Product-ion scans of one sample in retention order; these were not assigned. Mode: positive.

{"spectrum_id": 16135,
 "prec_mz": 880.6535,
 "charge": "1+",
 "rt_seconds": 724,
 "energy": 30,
 "mz": [184.073,822.602],
 "int": [100,6]}

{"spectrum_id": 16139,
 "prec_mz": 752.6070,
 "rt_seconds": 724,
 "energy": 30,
 "mz": [86.096,184.073],
 "int": [3,100]}

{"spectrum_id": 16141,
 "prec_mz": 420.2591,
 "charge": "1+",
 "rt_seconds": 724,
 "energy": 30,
 "mz": [196.036,217.260,220.860,270.809,400.179],
 "int": [87,99,100,100,98]}

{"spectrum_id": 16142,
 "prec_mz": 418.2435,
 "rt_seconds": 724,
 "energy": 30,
 "mz": [58.476,117.669,235.149,330.624],
 "int": [82,86,91,100]}

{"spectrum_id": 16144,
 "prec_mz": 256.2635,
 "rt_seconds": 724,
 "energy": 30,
 "mz": [50.255,137.743,227.687,256.264],
 "int": [20,19,20,100]}

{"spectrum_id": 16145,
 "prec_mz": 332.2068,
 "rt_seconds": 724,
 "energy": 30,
 "mz": [65.897,88.113,158.986,325.831],
 "int": [84,100,87,87]}

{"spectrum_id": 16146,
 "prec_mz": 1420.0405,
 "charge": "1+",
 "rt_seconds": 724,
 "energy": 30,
 "mz": [184.074,537.489,538.490,563.501,575.506,601.523,602.527],
 "int": [34,70,50,29,41,100,72]}

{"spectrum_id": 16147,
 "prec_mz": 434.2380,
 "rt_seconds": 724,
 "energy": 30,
 "mz": [71.659,77.490,81.197,114.717,329.788],
 "int": [91,100,90,86,91]}

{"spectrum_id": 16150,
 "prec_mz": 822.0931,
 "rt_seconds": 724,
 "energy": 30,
 "mz": [86.096,184.073],
 "int": [3,100]}

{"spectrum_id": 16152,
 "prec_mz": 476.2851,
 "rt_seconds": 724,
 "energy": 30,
 "mz": [66.007,91.421,104.776,130.729,135.807],
 "int": [88,87,97,100,90]}

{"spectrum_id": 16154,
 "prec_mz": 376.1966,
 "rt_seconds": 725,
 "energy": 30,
 "mz": [99.043,188.184,246.105,261.835,328.727],
 "int": [100,85,84,88,95]}

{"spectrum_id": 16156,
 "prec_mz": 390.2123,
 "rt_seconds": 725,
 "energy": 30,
 "mz": [61.005,149.023,167.032,193.993,290.254],
 "int": [20,100,20,20,21]}

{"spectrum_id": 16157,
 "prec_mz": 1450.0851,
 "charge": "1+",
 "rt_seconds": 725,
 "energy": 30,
 "mz": [184.073,205.062,299.852,435.210,633.960],
 "int": [100,14,12,12,12]}

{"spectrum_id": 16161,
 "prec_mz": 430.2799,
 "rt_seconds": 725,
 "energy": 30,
 "mz": [56.614,68.783,75.294,207.794,339.532],
 "int": [100,89,88,94,90]}

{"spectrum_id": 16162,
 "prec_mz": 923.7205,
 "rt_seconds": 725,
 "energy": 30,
 "mz": [107.405,107.821,845.641],
 "int": [88,93,100]}

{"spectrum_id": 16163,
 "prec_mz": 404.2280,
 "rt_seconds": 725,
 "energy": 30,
 "mz": [55.495,61.800,88.112,184.954,189.140,213.395,326.584],
 "int": [89,69,100,72,75,75,75]}

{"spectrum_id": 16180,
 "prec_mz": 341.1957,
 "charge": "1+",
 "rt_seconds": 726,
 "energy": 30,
 "mz": [80.031,80.049,102.899,102.908],
 "int": [74,75,94,100]}

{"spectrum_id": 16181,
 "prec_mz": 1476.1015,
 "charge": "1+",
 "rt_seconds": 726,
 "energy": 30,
 "mz": [173.992,180.224,184.073,511.588,559.719,734.570,772.588,1054.302,1148.714],
 "int": [2,2,100,2,2,6,8,2,2]}

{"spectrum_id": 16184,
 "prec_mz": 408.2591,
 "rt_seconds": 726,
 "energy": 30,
 "mz": [53.171,53.243,77.071,78.683,97.669,105.406,121.926,138.004,191.631],
 "int": [93,86,80,85,100,84,80,94,83]}

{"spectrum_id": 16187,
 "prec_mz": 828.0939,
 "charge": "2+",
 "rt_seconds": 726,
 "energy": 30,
 "mz": [159.449,184.073,190.058,271.317,352.039,453.474],
 "int": [13,100,14,14,16,16]}

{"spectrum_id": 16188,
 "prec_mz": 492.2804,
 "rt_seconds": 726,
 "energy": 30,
 "mz": [59.060,67.884,102.128,146.118,247.978,311.122,317.679,432.429],
 "int": [81,80,100,92,75,73,75,77]}

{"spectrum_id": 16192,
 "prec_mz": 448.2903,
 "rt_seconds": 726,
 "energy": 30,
 "mz": [53.897,88.112,99.044,123.080,128.126,303.983,412.924],
 "int": [80,100,91,82,78,85,98]}

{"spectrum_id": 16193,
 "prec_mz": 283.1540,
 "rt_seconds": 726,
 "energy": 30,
 "mz": [52.135,57.777,87.557,94.263,97.435,178.811,193.480],
 "int": [90,82,84,87,95,96,100]}

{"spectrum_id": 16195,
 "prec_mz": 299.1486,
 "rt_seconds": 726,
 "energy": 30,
 "mz": [76.165,81.169,95.320,125.057,165.093],
 "int": [80,93,90,75,100]}

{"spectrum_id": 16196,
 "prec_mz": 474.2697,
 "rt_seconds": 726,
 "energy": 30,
 "mz": [58.950,92.061,129.008,304.989,395.841],
 "int": [95,80,82,100,95]}

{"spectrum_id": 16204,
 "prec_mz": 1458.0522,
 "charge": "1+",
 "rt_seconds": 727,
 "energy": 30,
 "mz": [575.505,576.503,601.522,602.523,711.152,962.296,1065.390],
 "int": [92,46,100,80,30,34,30]}

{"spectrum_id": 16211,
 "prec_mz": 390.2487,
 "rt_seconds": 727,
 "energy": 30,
 "mz": [69.034,149.023,308.017],
 "int": [12,100,11]}

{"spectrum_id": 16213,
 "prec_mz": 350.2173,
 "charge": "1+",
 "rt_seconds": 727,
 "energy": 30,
 "mz": [52.639,60.607,136.950,223.100,276.667],
 "int": [95,100,94,98,99]}

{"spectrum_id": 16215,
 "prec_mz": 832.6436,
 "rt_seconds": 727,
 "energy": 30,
 "mz": [135.117,146.982,184.073,185.077,294.795,491.253,627.535,628.543,649.397,649.516,650.518,773.507,774.513],
 "int": [2,100,22,3,2,4,22,4,2,99,18,34,7]}

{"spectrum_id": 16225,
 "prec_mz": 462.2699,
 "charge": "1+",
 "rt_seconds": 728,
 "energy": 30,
 "mz": [55.359,63.034,63.196,83.239,88.111,197.313,286.202],
 "int": [76,88,82,83,91,80,100]}

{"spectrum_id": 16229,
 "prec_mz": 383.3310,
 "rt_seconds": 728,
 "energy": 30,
 "mz": [103.855,167.020,218.160,379.030,383.333],
 "int": [22,24,25,23,100]}

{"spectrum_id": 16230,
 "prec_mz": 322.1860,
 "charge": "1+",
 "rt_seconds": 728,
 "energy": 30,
 "mz": [50.230,71.254,138.194,145.151,207.408],
 "int": [98,87,100,98,92]}

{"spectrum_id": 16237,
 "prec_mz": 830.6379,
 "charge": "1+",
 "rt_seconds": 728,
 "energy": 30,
 "mz": [184.073,772.587],
 "int": [100,8]}

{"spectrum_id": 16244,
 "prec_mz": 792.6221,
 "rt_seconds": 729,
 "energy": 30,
 "mz": [184.073,320.279,621.432,734.572],
 "int": [100,4,5,6]}

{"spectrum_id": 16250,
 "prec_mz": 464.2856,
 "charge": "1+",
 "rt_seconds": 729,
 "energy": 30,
 "mz": [88.112,88.176,217.765,220.530,366.626,455.275],
 "int": [100,91,87,93,90,92]}

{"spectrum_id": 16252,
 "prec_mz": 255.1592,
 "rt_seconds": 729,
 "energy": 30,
 "mz": [99.011,102.469,109.579,153.610,199.573,237.185],
 "int": [84,99,87,87,100,98]}

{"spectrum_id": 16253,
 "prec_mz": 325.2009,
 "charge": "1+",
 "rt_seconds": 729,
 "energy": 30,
 "mz": [79.737,113.220,160.168,162.074,211.723,299.465],
 "int": [90,86,100,90,93,92]}

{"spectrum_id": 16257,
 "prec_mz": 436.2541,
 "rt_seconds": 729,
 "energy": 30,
 "mz": [71.085,149.024,195.777,220.766,250.971],
 "int": [46,100,27,26,25]}

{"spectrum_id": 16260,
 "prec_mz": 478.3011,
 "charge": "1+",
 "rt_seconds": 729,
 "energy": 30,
 "mz": [77.068,88.112,88.902,117.875],
 "int": [30,100,28,32]}

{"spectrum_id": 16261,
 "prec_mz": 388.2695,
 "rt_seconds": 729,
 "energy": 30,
 "mz": [88.112,102.128,111.045,210.764],
 "int": [100,33,34,25]}

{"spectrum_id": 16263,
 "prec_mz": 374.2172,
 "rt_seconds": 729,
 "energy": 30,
 "mz": [88.112,135.961,146.989,327.194],
 "int": [100,54,55,59]}

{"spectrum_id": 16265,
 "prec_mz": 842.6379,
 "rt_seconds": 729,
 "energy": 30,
 "mz": [182.024,184.073,203.812,407.346,645.365],
 "int": [12,100,11,12,11]}

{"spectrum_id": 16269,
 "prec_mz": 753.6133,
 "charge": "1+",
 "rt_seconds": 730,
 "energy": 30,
 "mz": [86.096,184.073,613.519],
 "int": [3,100,4]}

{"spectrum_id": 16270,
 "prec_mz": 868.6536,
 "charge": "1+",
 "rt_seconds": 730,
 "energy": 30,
 "mz": [143.486,184.073,810.602],
 "int": [2,100,5]}

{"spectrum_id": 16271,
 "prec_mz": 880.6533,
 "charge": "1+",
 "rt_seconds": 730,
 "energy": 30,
 "mz": [158.132,163.840,184.073,322.924,341.305,625.519],
 "int": [5,4,100,4,9,14]}

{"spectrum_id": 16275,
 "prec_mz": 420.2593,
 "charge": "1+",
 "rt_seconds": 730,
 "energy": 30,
 "mz": [73.105,108.955,111.080,395.078],
 "int": [92,98,100,90]}

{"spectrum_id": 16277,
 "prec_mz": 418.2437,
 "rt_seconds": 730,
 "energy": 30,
 "mz": [74.096,75.023,91.213,113.602,154.312,191.277,198.274],
 "int": [100,79,97,73,73,70,79]}

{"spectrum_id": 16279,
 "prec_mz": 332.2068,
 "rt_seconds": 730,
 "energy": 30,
 "mz": [54.674,58.769,60.130,76.474,83.764,88.112,89.341,169.086],
 "int": [58,63,59,66,69,100,69,91]}

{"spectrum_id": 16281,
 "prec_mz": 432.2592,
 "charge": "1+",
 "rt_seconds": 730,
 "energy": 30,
 "mz": [56.079,88.112,122.025,159.064,165.089,253.148],
 "int": [32,100,32,38,35,33]}

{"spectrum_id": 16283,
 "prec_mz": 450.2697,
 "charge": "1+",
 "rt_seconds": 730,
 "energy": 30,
 "mz": [66.868,88.112,114.269,160.833,229.632,235.714,296.758],
 "int": [73,100,59,66,62,68,60]}

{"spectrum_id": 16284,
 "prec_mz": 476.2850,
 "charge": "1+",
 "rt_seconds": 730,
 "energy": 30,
 "mz": [54.623,66.531,74.660,78.321,88.112,111.081,121.290,185.763,273.901],
 "int": [57,62,58,58,100,75,66,58,60]}

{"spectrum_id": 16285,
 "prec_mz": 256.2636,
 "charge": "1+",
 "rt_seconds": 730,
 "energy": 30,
 "mz": [73.917,84.617,181.088,197.301,256.264],
 "int": [26,24,23,24,100]}

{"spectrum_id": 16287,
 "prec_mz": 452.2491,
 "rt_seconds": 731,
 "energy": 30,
 "mz": [85.997,133.086,362.927,378.419],
 "int": [68,100,73,72]}

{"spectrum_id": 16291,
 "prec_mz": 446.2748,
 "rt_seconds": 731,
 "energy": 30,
 "mz": [88.112,111.080,139.936,165.176,348.678],
 "int": [100,28,31,33,34]}

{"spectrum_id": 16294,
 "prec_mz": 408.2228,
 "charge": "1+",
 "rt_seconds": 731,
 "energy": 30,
 "mz": [63.336,68.095,82.614,108.741,280.107],
 "int": [96,100,85,91,91]}

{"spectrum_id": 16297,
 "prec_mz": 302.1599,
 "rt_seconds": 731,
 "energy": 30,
 "mz": [60.339,110.832],
 "int": [100,75]}

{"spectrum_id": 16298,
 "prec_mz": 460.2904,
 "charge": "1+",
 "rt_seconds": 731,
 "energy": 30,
 "mz": [52.981,68.888,88.111,159.065],
 "int": [41,43,77,100]}

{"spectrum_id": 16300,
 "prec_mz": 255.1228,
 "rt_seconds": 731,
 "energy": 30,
 "mz": [97.066,123.080,138.845],
 "int": [100,92,91]}

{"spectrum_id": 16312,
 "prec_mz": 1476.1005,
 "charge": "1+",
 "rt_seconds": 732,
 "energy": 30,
 "mz": [184.073,289.807,463.964,772.589,983.751],
 "int": [100,5,6,10,6]}

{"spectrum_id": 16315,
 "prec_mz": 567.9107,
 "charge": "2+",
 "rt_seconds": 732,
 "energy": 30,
 "mz": [123.117,231.245,284.186,367.311,368.354,411.127,434.642,467.857,468.361,485.291,567.909,1003.378],
 "int": [29,23,25,38,100,23,21,73,37,45,98,27]}

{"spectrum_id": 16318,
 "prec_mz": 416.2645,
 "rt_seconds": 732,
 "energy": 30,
 "mz": [59.060,88.112,90.935,399.478],
 "int": [33,100,28,24]}

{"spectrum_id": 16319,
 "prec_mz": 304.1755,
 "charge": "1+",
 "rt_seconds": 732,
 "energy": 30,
 "mz": [50.295,65.637,134.574],
 "int": [94,99,100]}

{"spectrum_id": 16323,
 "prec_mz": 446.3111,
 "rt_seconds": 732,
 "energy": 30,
 "mz": [56.922,88.112,142.829,142.893,277.278,328.084],
 "int": [31,100,36,33,33,30]}

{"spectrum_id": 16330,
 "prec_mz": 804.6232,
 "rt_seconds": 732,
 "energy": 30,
 "mz": [127.122,184.053,184.073,353.704,746.576],
 "int": [3,5,100,3,8]}

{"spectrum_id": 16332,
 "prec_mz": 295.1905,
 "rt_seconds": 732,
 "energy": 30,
 "mz": [59.503,65.895,69.867,169.457,250.201],
 "int": [89,85,86,98,100]}

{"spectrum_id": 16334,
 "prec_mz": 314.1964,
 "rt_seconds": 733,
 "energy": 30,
 "mz": [60.938,71.034,115.144,290.080],
 "int": [90,95,100,93]}

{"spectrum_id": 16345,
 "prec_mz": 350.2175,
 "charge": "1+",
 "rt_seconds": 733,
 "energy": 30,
 "mz": [55.212,128.412,214.727,273.541,297.416],
 "int": [100,96,90,97,85]}

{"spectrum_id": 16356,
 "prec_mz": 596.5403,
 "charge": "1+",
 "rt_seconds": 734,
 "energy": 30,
 "mz": [64.852,349.579,389.204],
 "int": [100,96,98]}

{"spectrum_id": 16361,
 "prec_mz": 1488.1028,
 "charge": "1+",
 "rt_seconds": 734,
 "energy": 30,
 "mz": [184.073,249.995,250.304,400.671,496.056,649.319,1287.438],
 "int": [100,4,4,5,5,5,5]}

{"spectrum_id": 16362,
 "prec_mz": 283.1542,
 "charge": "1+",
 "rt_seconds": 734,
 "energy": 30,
 "mz": [55.362,57.788,80.563,212.877,264.278],
 "int": [85,100,71,74,80]}

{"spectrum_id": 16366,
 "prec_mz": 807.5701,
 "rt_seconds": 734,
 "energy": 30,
 "mz": [86.964,103.927,146.981,184.073,216.115,258.861,356.988,478.523,571.672,602.521,624.507,691.313,748.502],
 "int": [5,5,31,100,5,5,6,5,5,6,35,5,6]}

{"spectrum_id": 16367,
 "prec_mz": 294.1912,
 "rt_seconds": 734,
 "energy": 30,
 "mz": [50.709,89.981,134.647,156.703],
 "int": [96,88,100,79]}

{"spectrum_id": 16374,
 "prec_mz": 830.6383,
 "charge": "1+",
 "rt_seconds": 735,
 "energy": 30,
 "mz": [184.073,772.586],
 "int": [100,6]}

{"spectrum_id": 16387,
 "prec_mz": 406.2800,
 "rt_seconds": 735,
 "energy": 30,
 "mz": [55.515,68.839,88.112,91.372,121.930,257.604],
 "int": [75,78,100,79,85,74]}

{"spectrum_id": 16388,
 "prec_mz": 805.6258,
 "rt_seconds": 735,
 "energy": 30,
 "mz": [146.981,184.073,185.077,256.235,321.776,565.651,623.502],
 "int": [9,100,9,4,4,4,14]}

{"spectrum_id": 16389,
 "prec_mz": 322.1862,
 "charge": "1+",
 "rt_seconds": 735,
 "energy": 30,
 "mz": [64.892,68.935,99.044,180.079,208.241],
 "int": [78,88,87,100,86]}

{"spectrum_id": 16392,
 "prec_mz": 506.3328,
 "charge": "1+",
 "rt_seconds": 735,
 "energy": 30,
 "mz": [73.467,82.279,85.247,88.112,91.705,112.109,120.484,159.381,177.276],
 "int": [67,56,64,100,57,60,62,58,57]}

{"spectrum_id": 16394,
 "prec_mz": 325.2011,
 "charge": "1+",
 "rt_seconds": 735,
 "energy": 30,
 "mz": [86.846,87.228,106.311,110.101,195.223,208.202],
 "int": [90,100,99,99,95,95]}

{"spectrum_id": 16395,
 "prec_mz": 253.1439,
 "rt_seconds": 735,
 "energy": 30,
 "mz": [62.663,65.955],
 "int": [100,92]}

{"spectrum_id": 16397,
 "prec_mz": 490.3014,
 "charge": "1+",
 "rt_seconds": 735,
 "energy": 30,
 "mz": [62.322,80.708,88.112,176.525,348.330],
 "int": [36,36,100,37,38]}

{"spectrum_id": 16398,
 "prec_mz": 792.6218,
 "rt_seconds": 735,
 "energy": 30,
 "mz": [123.117,184.073,393.348,628.989,761.503],
 "int": [17,100,17,15,16]}

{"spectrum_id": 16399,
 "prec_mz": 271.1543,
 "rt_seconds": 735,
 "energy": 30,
 "mz": [110.175,152.431],
 "int": [100,91]}

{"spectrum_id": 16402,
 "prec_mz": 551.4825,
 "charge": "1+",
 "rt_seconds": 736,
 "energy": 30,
 "mz": [66.389,79.038],
 "int": [100,98]}

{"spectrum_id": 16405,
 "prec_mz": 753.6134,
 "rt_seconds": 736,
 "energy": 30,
 "mz": [86.096,184.073,613.519],
 "int": [2,100,13]}

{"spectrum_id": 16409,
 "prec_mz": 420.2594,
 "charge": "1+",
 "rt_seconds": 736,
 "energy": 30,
 "mz": [73.752,95.447,118.311,243.519],
 "int": [91,79,100,96]}

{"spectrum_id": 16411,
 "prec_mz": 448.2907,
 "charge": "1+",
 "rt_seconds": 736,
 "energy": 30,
 "mz": [88.112,158.940,222.716],
 "int": [100,46,46]}

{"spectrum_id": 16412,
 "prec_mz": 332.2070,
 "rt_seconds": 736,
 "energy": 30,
 "mz": [104.368,110.033],
 "int": [95,100]}

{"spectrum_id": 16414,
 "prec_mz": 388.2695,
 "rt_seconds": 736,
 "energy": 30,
 "mz": [54.551,82.328,87.208,88.112,102.823,170.335,177.708,208.512,241.635],
 "int": [45,47,41,100,50,43,43,48,51]}

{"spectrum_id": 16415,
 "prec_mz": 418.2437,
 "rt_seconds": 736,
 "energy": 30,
 "mz": [68.094,73.918,88.112,142.030],
 "int": [51,53,100,60]}

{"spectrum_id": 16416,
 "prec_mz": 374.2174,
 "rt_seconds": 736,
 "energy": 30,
 "mz": [74.912,88.112,97.118,330.790],
 "int": [79,100,86,88]}

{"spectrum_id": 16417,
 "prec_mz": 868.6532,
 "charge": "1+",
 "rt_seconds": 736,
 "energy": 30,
 "mz": [184.073,194.587,216.127],
 "int": [100,12,12]}

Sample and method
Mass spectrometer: Thermo Orbitrap ID-X Tribrid
This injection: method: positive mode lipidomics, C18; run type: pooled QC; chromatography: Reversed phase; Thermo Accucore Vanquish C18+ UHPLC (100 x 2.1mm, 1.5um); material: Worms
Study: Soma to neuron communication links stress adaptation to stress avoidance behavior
